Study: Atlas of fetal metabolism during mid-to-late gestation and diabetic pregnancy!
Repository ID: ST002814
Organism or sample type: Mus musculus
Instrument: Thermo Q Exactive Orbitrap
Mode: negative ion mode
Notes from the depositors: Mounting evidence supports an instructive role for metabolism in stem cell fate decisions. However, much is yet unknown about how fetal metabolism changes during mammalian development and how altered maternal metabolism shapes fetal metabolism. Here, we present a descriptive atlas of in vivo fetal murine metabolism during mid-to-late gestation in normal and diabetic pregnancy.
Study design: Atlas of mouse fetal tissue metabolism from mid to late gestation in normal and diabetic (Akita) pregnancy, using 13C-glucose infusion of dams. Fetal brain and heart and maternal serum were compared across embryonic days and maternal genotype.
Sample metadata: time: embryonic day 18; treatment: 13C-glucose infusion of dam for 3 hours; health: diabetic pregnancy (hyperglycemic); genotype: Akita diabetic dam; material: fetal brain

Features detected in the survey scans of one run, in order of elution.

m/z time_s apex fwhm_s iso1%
371.0341 229 2.4e4 32 -
333.0426 229 2.4e4 19 -
301.1397 229 2.3e4 89 -
461.9663 229 2.3e4 22 -
378.0102 229 2.0e4 19 -
355.0603 229 2.0e4 13 -
306.0258 229 1.9e4 26 -
567.0786 229 1.6e4 13 -
339.9822 232 2.1e5 38 13
187.9988 232 1.3e5 35 -
190.0168 232 1.1e5 35 -
79.9555 232 1.1e5 41 -
377.1049 232 1.1e5 35 -
182.9545 232 8.2e4 168 -
326.1237 232 6.0e4 47 -
355.0245 232 5.5e4 19 -
218.0150 232 5.3e4 32 -
417.9596 232 4.5e4 41 -
298.1052 232 4.1e4 51 -
409.1820 232 3.8e4 35 -
100.0026 232 3.1e4 25 -
217.0901 232 3.0e4 41 -
184.9515 232 2.7e4 116 -
251.0780 232 2.6e4 38 -
227.9914 232 2.5e4 19 -
185.0124 232 2.5e4 35 -
301.0717 232 2.1e4 22 -
357.0965 232 1.8e4 13 -
124.0060 232 1.4e4 25 -
166.0385 235 1.1e5 22 -
165.9590 235 1.0e5 32 -
165.9911 235 9.1e4 13 -
165.9872 235 3.3e4 22 -
202.0712 235 2.5e4 51 -
332.1440 235 2.3e4 41 -
94.9892 235 2.2e4 67 -
166.0406 238 1.2e5 25 -
193.0810 238 9.2e4 38 -
400.1601 238 7.6e4 19 -
165.9621 238 5.6e4 35 -
105.0453 238 5.2e4 35 -
166.0299 238 5.2e4 35 -
133.0491 238 4.5e4 32 -
379.1712 238 4.3e4 28 -
183.0416 238 4.1e4 41 -
181.0759 238 3.3e4 19 -
166.0007 238 3.2e4 22 -
182.9795 238 2.9e4 51 -
340.0333 238 2.9e4 38 -
166.0261 238 2.8e4 22 -
204.0324 238 2.7e4 32 -
415.1382 238 2.3e4 13 -
72.9917 238 2.2e4 38 -
106.9794 238 1.8e4 32 -
169.0607 238 1.7e4 38 -
147.0438 242 1.3e5 28 -
292.1397 242 9.8e4 41 -
166.0102 242 8.4e4 35 -
166.0243 242 7.4e4 25 -
164.0925 242 7.1e4 22 -
150.0217 242 4.2e4 38 -
392.1374 242 3.8e4 32 -
351.1316 242 3.6e4 28 -
166.0331 242 3.4e4 16 -
165.0677 242 3.3e4 16 -
203.0315 242 3.3e4 35 -
74.0231 242 3.1e4 35 -
248.0533 242 2.5e4 22 -
353.1143 242 2.5e4 28 -
164.0420 242 2.4e4 22 -
164.0841 242 2.1e4 19 -
353.0780 242 2.0e4 16 -
182.9495 242 1.9e4 122 -
96.9834 242 1.8e4 100 -
111.0314 242 1.6e4 16 -
178.0168 245 1.7e5 35 -
462.1719 245 1.5e5 35 -
89.0109 245 1.2e5 13 -
338.0360 245 9.0e4 38 -
164.1255 245 8.4e4 28 -
164.0635 245 6.1e4 19 -
164.0776 245 5.1e4 25 -
164.0166 245 4.1e4 22 -
298.1596 245 3.3e4 41 -
169.0157 245 2.8e4 35 -
181.1134 245 2.8e4 32 -
327.1273 245 2.2e4 48 -
164.0992 245 2.2e4 16 -
460.1561 245 2.2e4 16 -
260.1286 245 1.7e4 116 -
203.1028 245 1.6e4 41 -
433.0723 248 1.7e5 35 -
296.0993 248 1.1e5 41 -
164.0140 248 8.7e4 22 -
412.1033 248 8.7e4 25 -
434.1404 248 5.4e4 22 -
164.0470 248 5.2e4 28 -
440.0969 248 4.6e4 25 -
105.0543 248 2.4e4 289 -
288.0459 248 1.9e4 13 -
230.9853 248 1.8e4 169 -
89.0178 251 2.1e5 16 -
90.0169 251 1.5e5 19 -
92.0401 251 1.1e5 25 -
265.0437 251 8.5e4 32 -
454.1487 251 6.2e4 29 -
279.0674 251 6.2e4 22 -
92.0377 251 5.5e4 32 -
163.0388 251 5.2e4 35 -
341.0788 251 4.8e4 28 -
293.1430 251 3.8e4 38 -
316.1199 251 3.6e4 22 -
133.0299 251 3.4e4 32 -
258.0784 251 3.0e4 19 -
148.0602 251 2.9e4 35 -
118.0213 251 2.1e4 60 -
425.1192 254 1.8e5 29 25
87.0074 254 1.7e5 38 -
90.0287 254 1.3e5 22 12
350.1083 254 1.2e5 41 -
188.0507 254 1.1e5 32 -
135.0438 254 7.1e4 44 -
164.0568 254 6.4e4 35 -
233.0829 254 5.7e4 28 -
411.1079 254 5.4e4 44 -
481.1922 254 4.7e4 35 -
394.0914 254 3.9e4 44 -
110.0345 254 3.4e4 51 -
437.0665 254 3.1e4 25 -
327.0843 254 3.1e4 41 -
182.9462 254 2.7e4 105 -
166.0040 254 2.3e4 28 -
137.0342 254 1.9e4 135 -
193.0609 257 1.4e5 32 -
183.0280 257 1.2e5 47 -
404.1299 257 1.1e5 32 22
92.0369 257 8.1e4 22 -
328.0444 257 7.2e4 35 -
93.0452 257 5.4e4 28 -
93.0162 257 3.8e4 32 -
333.0929 257 3.6e4 25 -
286.0674 257 3.2e4 22 -
211.0075 257 3.2e4 28 -
111.0494 257 3.0e4 32 -
152.0341 257 3.0e4 120 -
327.0438 257 2.6e4 25 -
110.0233 257 2.2e4 239 -
166.0648 257 2.2e4 223 -
434.0753 257 2.1e4 32 -
287.0700 257 2.0e4 32 -
220.1460 257 2.0e4 254 -
415.0655 257 1.9e4 25 -
89.0351 260 2.2e5 13 -
90.0034 260 1.6e5 32 -
192.0666 260 9.6e4 25 -
115.0191 260 7.3e4 32 -
379.0998 260 5.6e4 22 -
192.9970 260 4.6e4 35 -
93.0338 260 4.6e4 35 -
99.0072 260 4.2e4 60 -
273.9849 260 4.1e4 25 -
239.0392 260 4.0e4 25 -
250.0748 260 3.9e4 38 -
355.0149 260 3.2e4 35 -
425.0122 260 2.9e4 38 -
186.9724 260 2.7e4 25 -
175.0235 260 2.4e4 32 -
191.0702 260 2.0e4 25 -
334.0261 260 1.7e4 25 -
92.0570 264 2.1e5 26 -
92.0104 264 1.8e5 32 -
217.0344 264 1.7e5 32 15
223.0384 264 1.6e5 28 -
94.0487 264 1.2e5 28 -
157.0118 264 1.1e5 29 -
435.0883 264 9.6e4 35 -
90.0357 264 9.2e4 32 -
287.9890 264 8.7e4 25 -
346.1180 264 7.7e4 22 -
92.0449 264 7.2e4 22 -
291.9954 264 7.2e4 22 -
79.9556 264 5.9e4 76 -
201.0565 264 5.8e4 32 -
190.0596 264 4.5e4 25 -
390.1146 264 3.5e4 16 -
246.0805 264 3.5e4 35 -
300.1097 264 2.9e4 19 -
167.0526 264 2.5e4 273 -
197.0045 264 2.4e4 22 -
235.0814 264 2.4e4 38 -
136.0681 264 2.1e4 25 -
168.0572 264 1.8e4 111 -
374.1559 267 1.6e5 22 21
226.0824 267 1.3e5 32 -
279.0383 267 1.2e5 35 -
270.9749 267 1.2e5 32 -
193.0705 267 7.8e4 29 -
413.1668 267 6.6e4 25 -
188.0599 267 6.0e4 28 -
174.0395 267 5.3e4 44 -
